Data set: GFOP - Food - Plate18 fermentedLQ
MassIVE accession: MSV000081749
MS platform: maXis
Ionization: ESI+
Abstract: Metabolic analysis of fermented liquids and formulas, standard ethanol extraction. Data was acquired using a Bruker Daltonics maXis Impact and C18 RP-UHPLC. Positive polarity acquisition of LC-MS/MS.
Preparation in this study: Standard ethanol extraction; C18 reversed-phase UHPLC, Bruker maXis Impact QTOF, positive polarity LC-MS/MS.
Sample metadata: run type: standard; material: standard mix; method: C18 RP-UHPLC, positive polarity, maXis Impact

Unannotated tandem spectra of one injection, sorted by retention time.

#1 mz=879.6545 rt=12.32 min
strong (>30%): 879.654
medium (5-30%): 878.090 877.589 876.576 877.070 877.666
weak (<5%): 595.399 307.264 877.244 319.228 596.373

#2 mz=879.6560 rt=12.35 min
strong (>30%): 879.655
medium (5-30%): 877.592 877.076 878.098
weak (<5%): 876.572 307.265 595.383 877.673 876.913 877.364 263.235

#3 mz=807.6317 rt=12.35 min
strong (>30%): 807.635
medium (5-30%): 804.565 805.609 805.057 805.569 237.080 804.057 307.268 523.365 238.086 239.073
weak (<5%): 806.077 803.540 321.241 804.215 805.188

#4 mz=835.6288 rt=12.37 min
strong (>30%): 835.627
medium (5-30%): 551.356 833.553 833.650
weak (<5%): 834.050 307.263 832.552 552.364 833.059 133.088 833.892 309.278

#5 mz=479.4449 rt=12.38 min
strong (>30%): 479.445

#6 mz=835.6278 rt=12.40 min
strong (>30%): 835.628
medium (5-30%): 551.357
weak (<5%): 833.645 834.073 307.265 552.358 833.564 832.533 833.049 308.266 551.296 833.884 263.235 541.362

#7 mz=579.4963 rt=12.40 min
strong (>30%): 579.497
weak (<5%): 577.482

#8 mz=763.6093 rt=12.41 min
strong (>30%): 763.608
medium (5-30%): 760.529 479.337 761.036 761.592 761.544 760.017
weak (<5%): 307.265 762.027 497.338 480.347

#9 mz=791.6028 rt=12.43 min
strong (>30%): 791.601
medium (5-30%): 507.331 508.336
weak (<5%): 790.046 789.618 307.263 789.024 788.517 789.537 789.188 130.158 788.616 479.333 509.333 788.859

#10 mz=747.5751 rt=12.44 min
strong (>30%): 747.574 463.302
medium (5-30%): 745.517 744.491 464.307 746.013 307.264 744.994 745.604 744.835
weak (<5%): 745.187 744.138 744.570 435.308 744.648 745.149 551.359 745.841 133.084

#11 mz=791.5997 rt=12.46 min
strong (>30%): 791.600
medium (5-30%): 507.330 508.331
weak (<5%): 789.549 789.626 790.044 307.263 789.033 788.524 130.158 509.342 308.269 789.186 788.845 137.132

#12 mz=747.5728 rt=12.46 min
strong (>30%): 747.575 463.301
medium (5-30%): 745.590 745.515 464.304 746.014 744.491
weak (<5%): 745.001 307.264 745.166 744.827 435.316

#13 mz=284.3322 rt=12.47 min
strong (>30%): 284.330
medium (5-30%): 228.892 230.891 246.897 251.910 248.897 240.871

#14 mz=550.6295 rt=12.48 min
strong (>30%): 550.629
weak (<5%): 298.350 268.262

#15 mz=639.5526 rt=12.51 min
strong (>30%): 639.553
medium (5-30%): 637.541
weak (<5%): 283.260 433.297 636.524 636.569 311.299

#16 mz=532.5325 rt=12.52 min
strong (>30%): 151.096
medium (5-30%): 381.800 89.063 426.801 408.795 354.811 343.818

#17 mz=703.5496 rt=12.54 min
strong (>30%): 703.549 419.277
medium (5-30%): 701.478 420.280 701.992 700.803 700.469 309.282 701.136
weak (<5%): 307.268 700.985 497.336

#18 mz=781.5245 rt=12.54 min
strong (>30%): 781.527
medium (5-30%): 779.546 307.271 778.528 745.505 779.657

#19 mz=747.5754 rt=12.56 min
strong (>30%): 747.575 744.494 744.832 745.514 463.302 745.177
medium (5-30%): 746.014 744.161 307.260 464.305 745.604 263.240
weak (<5%): 744.614 463.254 745.826 745.003

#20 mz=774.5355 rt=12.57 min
strong (>30%): 774.535
medium (5-30%): 307.261 771.583 771.508 772.548
weak (<5%): 772.027 308.269 453.319 463.308

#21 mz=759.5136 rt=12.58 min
strong (>30%): 759.515
medium (5-30%): 756.509 307.264 757.587 453.333 101.071 757.503 497.337 756.595 308.266 541.365 133.086 758.012

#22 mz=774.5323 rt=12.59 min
strong (>30%): 774.534
medium (5-30%): 307.263 771.544 497.345 771.607 541.381 703.562
weak (<5%): 771.487

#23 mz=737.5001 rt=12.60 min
strong (>30%): 737.502
medium (5-30%): 735.160 735.511 307.261 734.824 735.569 541.367
weak (<5%): 734.560 735.647

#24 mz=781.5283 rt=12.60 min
strong (>30%): 781.525
medium (5-30%): 307.260 779.632 308.264 779.540 497.345 778.522
weak (<5%): 643.521

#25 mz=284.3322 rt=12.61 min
strong (>30%): 284.331
medium (5-30%): 228.894 256.890 220.874 210.885 238.875 230.890 246.905 133.976

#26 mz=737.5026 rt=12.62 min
strong (>30%): 737.501
medium (5-30%): 735.446 731.010 735.174 735.486 307.263 497.345 735.657 734.834 734.497 653.383 735.801
weak (<5%): 730.513 453.306 701.483 734.571

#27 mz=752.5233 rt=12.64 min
strong (>30%): 752.520
medium (5-30%): 497.347 749.546 307.262 749.597
weak (<5%): 465.230 308.265 749.467

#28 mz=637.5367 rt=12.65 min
strong (>30%): 637.539
medium (5-30%): 635.548
weak (<5%): 634.512 498.358 311.295 284.269 635.453

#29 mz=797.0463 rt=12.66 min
strong (>30%): 797.050
medium (5-30%): 307.266 795.538 497.341
weak (<5%): 794.670 793.481 308.267

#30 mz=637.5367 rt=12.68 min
strong (>30%): 637.541
medium (5-30%): 635.559
weak (<5%): 283.260 311.297
